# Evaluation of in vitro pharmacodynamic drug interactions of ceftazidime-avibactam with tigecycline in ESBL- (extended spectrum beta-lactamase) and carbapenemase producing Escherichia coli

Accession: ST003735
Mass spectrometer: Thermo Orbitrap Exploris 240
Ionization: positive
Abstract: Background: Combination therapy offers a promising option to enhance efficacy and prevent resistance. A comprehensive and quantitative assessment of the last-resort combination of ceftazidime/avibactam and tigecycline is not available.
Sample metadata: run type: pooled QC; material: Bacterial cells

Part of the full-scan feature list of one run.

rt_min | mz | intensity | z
14.09 | 334.1605 | 9.9e5 | 1
14.09 | 230.1497 | 7.5e5 | 1
14.09 | 249.1577 | 5.6e5 | -
14.11 | 489.2411 | 6.0e5 | -
14.12 | 606.8194 | 6.1e5 | 2
14.14 | 503.3182 | 9.2e5 | 1
14.14 | 405.2088 | 8.5e5 | 1
14.14 | 290.1456 | 7.4e5 | -
14.14 | 252.1628 | 7.0e5 | -
14.14 | 393.1984 | 6.7e5 | 2
14.14 | 405.1978 | 6.0e5 | -
14.15 | 371.0248 | 9.7e5 | -
14.17 | 86.0963 | 7.5e6 | -
14.17 | 88.0391 | 3.0e6 | 1
14.17 | 256.6449 | 7.6e5 | -
14.18 | 361.1827 | 3.9e6 | 1
14.18 | 150.0581 | 3.2e6 | -
14.18 | 275.1712 | 9.8e5 | 1
14.18 | 303.1772 | 8.1e5 | 1
14.20 | 70.0650 | 3.8e6 | -
14.20 | 425.2140 | 3.1e6 | 1
14.21 | 262.1508 | 6.6e6 | 1
14.21 | 333.1402 | 8.2e5 | 1
14.23 | 262.1396 | 1.0e6 | -
14.23 | 532.2722 | 6.8e5 | 1
14.24 | 72.0806 | 3.0e6 | -
14.24 | 163.1075 | 3.0e6 | -
14.24 | 718.8645 | 2.1e6 | 2
14.26 | 104.0704 | 2.0e6 | -
14.26 | 573.2984 | 1.9e6 | 1
14.26 | 173.1283 | 1.1e6 | -
14.28 | 217.1181 | 5.7e6 | 1
14.28 | 287.1235 | 4.3e6 | 1
14.28 | 84.0806 | 1.0e6 | -
14.28 | 222.6556 | 7.0e5 | -
14.28 | 347.1922 | 6.1e5 | -
14.29 | 163.1075 | 4.7e6 | 1
14.29 | 333.1878 | 1.1e6 | 1
14.29 | 318.2132 | 9.9e5 | 1
14.29 | 128.0704 | 7.4e5 | -
14.29 | 275.2075 | 7.3e5 | 1
14.29 | 145.0970 | 7.1e5 | -
14.29 | 494.3080 | 6.9e5 | -
14.31 | 86.0963 | 6.9e6 | -
14.31 | 338.1819 | 3.8e6 | 1
14.31 | 261.1555 | 1.2e6 | 1
14.34 | 258.1446 | 1.4e6 | -
14.35 | 285.1653 | 2.0e6 | 1
14.35 | 377.2028 | 6.8e5 | 1
14.37 | 668.9926 | 1.0e6 | 3
14.37 | 570.7849 | 6.9e5 | 2
14.37 | 653.3211 | 6.5e5 | -
14.38 | 150.0581 | 3.1e6 | -
14.38 | 328.0628 | 8.0e5 | -
14.40 | 310.1758 | 2.9e6 | 1
14.41 | 297.0479 | 2.8e6 | 1
14.41 | 74.0599 | 1.1e6 | -
14.43 | 447.2304 | 1.3e6 | 1
14.43 | 652.8197 | 1.1e6 | 1
14.43 | 397.2689 | 8.8e5 | -
14.43 | 669.6611 | 6.6e5 | 3
14.46 | 86.0962 | 6.9e6 | -
14.46 | 322.7078 | 1.2e6 | 2
14.46 | 590.8061 | 1.1e6 | 2
14.46 | 699.8509 | 8.6e5 | 2
14.46 | 106.0497 | 8.4e5 | -
14.46 | 269.1606 | 6.8e5 | 1
14.48 | 166.0860 | 5.6e6 | -
14.48 | 70.0650 | 4.2e6 | -
14.48 | 190.6181 | 3.4e6 | 2
14.48 | 391.1933 | 2.1e6 | 1
14.48 | 319.1720 | 1.0e6 | 1
14.49 | 360.1986 | 2.7e6 | 1
14.49 | 419.2372 | 7.5e5 | 1
14.49 | 793.5023 | 6.5e5 | 1
14.52 | 89.1071 | 2.9e6 | 1
14.52 | 73.0839 | 1.2e6 | -
14.54 | 208.6524 | 4.4e6 | 2
14.54 | 397.2416 | 1.2e6 | -
14.54 | 276.1471 | 8.0e5 | -
14.55 | 416.2975 | 6.8e6 | 1
14.55 | 551.3026 | 2.5e6 | 1
14.55 | 314.0978 | 1.7e6 | 1
14.55 | 259.1286 | 9.4e5 | -
14.55 | 422.1429 | 6.0e5 | -
14.57 | 305.1582 | 1.9e6 | -
14.57 | 277.1523 | 1.2e6 | -
14.57 | 298.1368 | 7.2e5 | -
14.58 | 266.1659 | 1.4e6 | 2
14.58 | 531.3242 | 9.7e5 | -
14.58 | 251.1662 | 7.4e5 | 2
14.58 | 361.1825 | 5.8e5 | -
14.60 | 640.3132 | 5.6e5 | 1
14.61 | 147.1126 | 5.9e6 | -
14.61 | 222.6555 | 9.4e5 | 2
14.63 | 218.1497 | 5.4e6 | 1
14.65 | 90.0548 | 3.2e6 | -
14.65 | 276.1658 | 2.7e6 | 1
14.65 | 216.1340 | 1.2e6 | 1
14.65 | 235.1417 | 7.7e5 | -
14.65 | 256.1265 | 6.0e5 | -
14.66 | 639.8118 | 8.7e5 | 1
14.68 | 86.0962 | 6.7e6 | -
14.68 | 363.1871 | 7.4e5 | 1
14.68 | 225.1443 | 6.5e5 | -
14.68 | 240.0499 | 6.4e5 | -
14.69 | 291.1658 | 1.0e6 | 1
14.69 | 257.0531 | 6.7e5 | -
14.69 | 333.1765 | 5.8e5 | 1
14.71 | 150.0581 | 3.0e6 | -
14.72 | 90.0548 | 3.3e6 | -
14.74 | 503.3182 | 8.8e5 | 1
14.74 | 427.0948 | 8.7e5 | 1
14.74 | 494.2457 | 7.4e5 | 2
14.74 | 402.2092 | 7.0e5 | 1
14.75 | 275.1711 | 3.2e6 | 1
14.75 | 303.1771 | 2.6e6 | 1
14.75 | 828.4012 | 9.3e5 | 2
14.75 | 510.2156 | 5.7e5 | 1
14.77 | 316.6895 | 2.2e6 | 2
14.77 | 388.2915 | 1.2e6 | 1
14.77 | 287.0635 | 6.1e5 | -
14.78 | 86.0962 | 7.2e6 | -
14.78 | 632.3715 | 6.5e5 | 1
14.80 | 150.0581 | 3.4e6 | -
14.80 | 248.1602 | 3.3e6 | 1
14.83 | 480.2389 | 1.0e6 | 3
14.84 | 290.1455 | 5.6e6 | 1
14.84 | 262.1395 | 5.1e6 | 1
14.84 | 719.8539 | 2.1e6 | 2
14.84 | 287.1479 | 8.7e5 | 2
14.84 | 433.2036 | 8.1e5 | 1
14.84 | 573.2882 | 6.4e5 | 1
14.86 | 416.2976 | 1.7e6 | 1
14.86 | 208.6524 | 1.3e6 | -
14.86 | 84.0806 | 1.0e6 | -
14.88 | 374.2758 | 1.5e6 | 1
14.88 | 217.1181 | 1.2e6 | 1
14.89 | 377.1663 | 8.1e5 | 1
14.89 | 405.1976 | 7.1e5 | 1
14.89 | 235.1421 | 6.4e5 | -
14.89 | 431.2356 | 6.0e5 | 1
14.92 | 445.3129 | 7.5e5 | 1
14.92 | 513.2716 | 6.6e5 | 2
14.95 | 261.1555 | 1.0e6 | 1
14.95 | 289.1615 | 6.5e5 | 1
14.97 | 232.1401 | 4.3e6 | -
14.98 | 361.1826 | 2.2e6 | 1
14.98 | 117.0738 | 1.2e6 | -
14.98 | 123.0849 | 8.0e5 | -
15.00 | 147.1126 | 4.2e6 | -
15.00 | 436.7323 | 8.3e5 | 1
15.00 | 199.1313 | 6.8e5 | -
15.01 | 72.0806 | 3.4e6 | -
15.03 | 86.0962 | 6.9e6 | -
15.04 | 333.1764 | 5.8e5 | 1
15.06 | 150.0581 | 3.1e6 | -
15.08 | 90.0548 | 3.5e6 | -
15.08 | 434.1764 | 8.4e5 | 1
15.08 | 281.1511 | 7.9e5 | -
15.08 | 315.6999 | 7.6e5 | 2
15.09 | 304.1610 | 6.0e6 | 1
15.11 | 187.1075 | 1.6e6 | 1
15.12 | 276.1550 | 7.2e6 | 1
15.12 | 174.1347 | 3.6e6 | 1
15.14 | 84.0803 | 7.0e5 | -
15.15 | 325.1602 | 1.2e6 | 1
15.15 | 74.0599 | 9.4e5 | -
15.15 | 391.1820 | 8.6e5 | 1
15.15 | 363.1871 | 6.4e5 | 1
15.17 | 555.2880 | 9.4e5 | 2
15.20 | 290.1455 | 7.0e5 | 1
15.22 | 194.6493 | 1.6e6 | 2
15.22 | 488.5706 | 8.9e5 | -
15.23 | 732.3515 | 9.2e5 | 2
15.26 | 473.3441 | 1.6e6 | 1
15.28 | 146.1286 | 2.3e6 | 1
15.28 | 84.0806 | 7.5e5 | 1
15.29 | 147.1126 | 4.0e6 | -
15.29 | 74.0599 | 9.7e5 | -
15.32 | 86.0963 | 6.9e6 | -
15.32 | 150.0581 | 2.9e6 | -
15.34 | 262.1507 | 1.1e6 | 1
15.34 | 494.2459 | 8.5e5 | 2
15.34 | 489.3390 | 8.1e5 | 1
15.35 | 517.3338 | 2.3e6 | 1
15.37 | 499.7538 | 7.1e5 | 2
15.40 | 383.2398 | 1.9e6 | 1
15.40 | 555.5978 | 6.1e5 | -
15.40 | 433.2289 | 5.9e5 | -
15.40 | 488.9051 | 5.8e5 | -
15.40 | 528.7747 | 5.8e5 | 2
15.42 | 436.7144 | 9.2e5 | 2
15.42 | 703.6865 | 6.0e5 | -
15.43 | 234.1446 | 3.8e6 | 1
15.49 | 555.2636 | 8.7e5 | 1
15.51 | 462.2561 | 2.1e6 | 2
15.51 | 558.2748 | 5.8e5 | 2
15.51 | 832.3912 | 5.7e5 | -
15.52 | 703.0179 | 8.9e5 | 3
15.54 | 215.6477 | 1.6e6 | 2
15.54 | 416.2976 | 1.3e6 | 1
15.54 | 381.2242 | 1.1e6 | 1
15.54 | 208.6525 | 7.9e5 | 2
15.55 | 273.0480 | 1.6e6 | 1
15.57 | 150.0581 | 3.4e6 | -
15.57 | 104.0704 | 2.2e6 | -
15.57 | 84.0806 | 6.5e5 | -
15.58 | 86.0962 | 6.9e6 | -
15.58 | 547.2906 | 8.8e5 | 2
15.60 | 557.2854 | 6.3e5 | 2
15.62 | 618.8069 | 7.8e5 | -
15.62 | 293.1354 | 7.0e5 | 1
15.65 | 147.1126 | 3.5e6 | -
15.66 | 186.1361 | 2.0e6 | 2
15.68 | 250.1218 | 6.4e5 | -
15.69 | 582.2987 | 4.3e6 | 2
15.71 | 186.1361 | 4.3e6 | 2
15.71 | 90.0548 | 3.6e6 | -
15.71 | 84.0806 | 8.2e5 | -
15.72 | 166.0860 | 6.3e6 | -
15.72 | 118.0861 | 5.6e6 | -
15.72 | 70.0650 | 4.3e6 | -
15.72 | 72.0806 | 4.1e6 | -
15.72 | 150.0581 | 3.7e6 | -
15.72 | 104.0705 | 2.1e6 | -
15.72 | 120.0806 | 1.5e6 | -
15.72 | 74.0599 | 1.1e6 | -
15.72 | 102.0548 | 8.0e5 | -
15.77 | 402.2820 | 2.4e6 | 1
15.77 | 201.6446 | 1.2e6 | -
15.77 | 458.7273 | 6.6e5 | 2
15.86 | 188.1428 | 6.3e5 | -
15.88 | 263.6526 | 9.3e5 | -
15.92 | 526.2976 | 3.9e6 | 1
15.92 | 246.1810 | 1.3e6 | 1
15.92 | 271.6613 | 6.1e5 | 2
15.94 | 179.1283 | 4.7e6 | -
15.94 | 381.2241 | 2.1e6 | -
15.94 | 375.2730 | 1.2e6 | -
15.94 | 396.2578 | 6.4e5 | -
15.98 | 72.0806 | 3.7e6 | -
15.98 | 147.1126 | 3.5e6 | -
15.98 | 117.0738 | 1.5e6 | -
16.00 | 461.3077 | 6.1e5 | 1
16.02 | 225.1443 | 5.7e5 | -
16.03 | 179.1283 | 1.5e6 | -
16.06 | 86.0963 | 7.2e6 | -
16.06 | 166.0860 | 5.9e6 | -
16.06 | 72.0806 | 3.8e6 | -
16.06 | 150.0581 | 3.6e6 | -
16.06 | 104.0704 | 2.2e6 | -
16.12 | 150.0581 | 3.3e6 | -
16.14 | 201.6447 | 3.7e6 | 2
16.15 | 86.0963 | 6.6e6 | -
16.15 | 118.0861 | 4.9e6 | -
16.15 | 402.2821 | 4.6e6 | 1
16.15 | 70.0650 | 3.8e6 | -
16.15 | 284.1714 | 1.5e6 | 1
16.17 | 146.0446 | 8.3e5 | -
16.18 | 234.0606 | 3.0e6 | 1
16.18 | 216.0501 | 7.0e5 | 1
16.20 | 150.0581 | 3.0e6 | -
16.20 | 130.0861 | 1.4e6 | -
16.23 | 461.3078 | 7.9e5 | 1
16.26 | 150.0581 | 3.1e6 | -
16.26 | 369.1258 | 9.6e5 | 1
16.28 | 674.8383 | 9.5e5 | 2
16.29 | 309.1717 | 8.1e5 | 2
16.31 | 320.6922 | 5.6e5 | 2
16.34 | 433.2289 | 6.2e5 | 1
16.35 | 86.0963 | 6.8e6 | -
16.35 | 388.2916 | 1.0e6 | 1
16.35 | 438.2707 | 8.9e5 | 1
16.37 | 229.1477 | 6.3e5 | 2
16.39 | 312.1775 | 4.7e6 | 1
16.39 | 156.5924 | 1.1e6 | 2
16.40 | 86.0963 | 6.0e6 | -
16.40 | 173.1339 | 5.8e5 | 2
16.43 | 86.0962 | 7.0e6 | -
16.43 | 118.0861 | 5.3e6 | -
16.43 | 72.0806 | 3.6e6 | -
16.43 | 90.0548 | 3.5e6 | -
16.43 | 150.0581 | 3.4e6 | -
16.43 | 130.0861 | 1.4e6 | -
16.46 | 100.0755 | 1.2e6 | -
16.48 | 447.2347 | 3.3e6 | 1
16.51 | 72.0806 | 3.9e6 | -
16.52 | 374.2759 | 5.1e6 | 1
16.52 | 132.0653 | 1.6e6 | -
16.56 | 150.0581 | 3.1e6 | -
16.56 | 84.0806 | 6.0e5 | -
16.57 | 266.1610 | 1.3e6 | 1
16.59 | 285.1687 | 8.9e5 | -
16.62 | 86.0963 | 7.0e6 | -
16.62 | 70.0650 | 4.0e6 | -
16.62 | 150.0581 | 3.4e6 | -
16.62 | 413.2140 | 2.0e6 | 1
16.62 | 120.0806 | 1.5e6 | -
16.63 | 207.1106 | 6.7e5 | 2
16.66 | 86.0962 | 6.6e6 | -
16.66 | 130.0861 | 1.2e6 | -
16.69 | 110.0086 | 4.7e6 | 1
16.69 | 152.0358 | 2.2e6 | 1
16.69 | 265.0154 | 1.9e6 | 1
16.69 | 241.9995 | 1.5e6 | 1
16.69 | 223.9889 | 1.5e6 | -
16.69 | 128.0191 | 1.4e6 | 1
16.71 | 152.0359 | 2.1e6 | 1
16.71 | 169.0456 | 1.3e6 | 1
16.72 | 123.0401 | 1.1e6 | 1
16.72 | 94.0449 | 6.1e5 | -
16.74 | 86.0963 | 6.5e6 | -
16.74 | 73.5317 | 7.0e5 | -
16.77 | 118.0861 | 4.8e6 | -
16.77 | 150.0582 | 3.2e6 | -
16.77 | 104.0705 | 1.8e6 | -
16.83 | 150.0581 | 2.7e6 | -
16.91 | 74.0599 | 8.4e5 | -
16.94 | 413.2251 | 1.6e6 | 1
16.97 | 683.8233 | 9.0e5 | 2
16.98 | 86.0962 | 6.2e6 | -
16.98 | 156.0765 | 3.5e6 | 1
16.98 | 285.1686 | 1.9e6 | -
16.98 | 266.1609 | 1.4e6 | 1
17.00 | 72.0806 | 3.3e6 | -
17.00 | 589.3043 | 7.1e5 | 1
17.02 | 306.1533 | 1.4e6 | 1
17.02 | 567.3352 | 1.0e6 | 1
17.02 | 322.1271 | 5.9e5 | 1
17.03 | 284.1630 | 9.0e5 | 1
17.06 | 106.0497 | 7.8e5 | -
17.06 | 84.0806 | 5.9e5 | -
17.08 | 369.1989 | 5.8e5 | 1
17.11 | 86.0963 | 6.8e6 | -
17.11 | 491.7871 | 1.2e6 | -
17.12 | 166.0860 | 5.5e6 | -
17.12 | 100.0755 | 1.1e6 | -
17.12 | 74.0599 | 9.5e5 | -
17.14 | 118.0861 | 4.8e6 | -
17.14 | 72.0806 | 3.5e6 | -
17.14 | 150.0581 | 3.1e6 | -
17.14 | 120.0653 | 2.7e6 | -
17.14 | 104.0704 | 2.0e6 | -
17.14 | 106.0497 | 6.9e5 | -
17.22 | 86.0963 | 5.8e6 | -
17.25 | 166.0860 | 5.7e6 | -
17.25 | 150.0581 | 3.1e6 | -
17.32 | 72.0806 | 3.0e6 | -
17.36 | 404.2500 | 1.5e6 | 1
17.43 | 106.0497 | 7.3e5 | -
17.46 | 219.6390 | 9.8e5 | 2
17.48 | 86.0963 | 6.7e6 | -
17.48 | 118.0861 | 5.3e6 | -
17.48 | 72.0806 | 3.7e6 | -
17.48 | 90.0548 | 3.5e6 | -
17.48 | 150.0581 | 3.5e6 | -
17.48 | 438.2706 | 3.4e6 | 1
17.48 | 120.0653 | 2.8e6 | -
17.48 | 104.0704 | 2.1e6 | -
17.48 | 376.2551 | 1.1e6 | 1
17.52 | 72.0806 | 3.3e6 | -
17.54 | 147.1126 | 1.9e6 | -
17.57 | 86.0963 | 6.4e6 | -
17.59 | 72.0806 | 3.1e6 | -
17.59 | 106.0497 | 7.4e5 | -
17.60 | 100.0755 | 1.1e6 | -
17.62 | 118.0861 | 4.1e6 | -
17.66 | 303.2135 | 6.8e5 | -
17.71 | 118.0860 | 4.4e6 | -
17.74 | 86.0963 | 5.7e6 | -
17.74 | 90.0548 | 3.3e6 | -
17.74 | 150.0581 | 3.0e6 | -
17.74 | 120.0653 | 2.7e6 | -
17.74 | 106.0497 | 8.0e5 | -
17.77 | 147.1126 | 1.6e6 | -
17.79 | 72.0806 | 3.0e6 | -
17.79 | 100.0755 | 9.5e5 | -
17.79 | 76.0391 | 5.6e5 | -
17.82 | 86.0962 | 5.8e6 | -
17.82 | 150.0581 | 2.9e6 | -
17.83 | 72.0806 | 3.0e6 | -
17.85 | 132.0653 | 1.4e6 | -
17.91 | 120.0653 | 2.7e6 | -
17.92 | 166.0860 | 5.4e6 | -
17.92 | 106.0497 | 8.3e5 | -
17.94 | 150.0581 | 3.2e6 | -
17.94 | 100.0755 | 9.6e5 | -
17.94 | 74.0599 | 9.3e5 | -
17.95 | 86.0963 | 5.4e6 | -
17.95 | 118.0861 | 4.4e6 | -
17.95 | 90.0548 | 3.5e6 | -
18.00 | 76.0391 | 6.0e5 | -
18.02 | 74.0599 | 9.1e5 | -
18.08 | 166.0860 | 5.6e6 | -
18.08 | 86.0962 | 5.2e6 | -
18.08 | 118.0860 | 4.2e6 | -
18.08 | 74.0599 | 8.6e5 | -
18.09 | 72.0806 | 2.8e6 | -
18.09 | 106.0497 | 8.3e5 | -
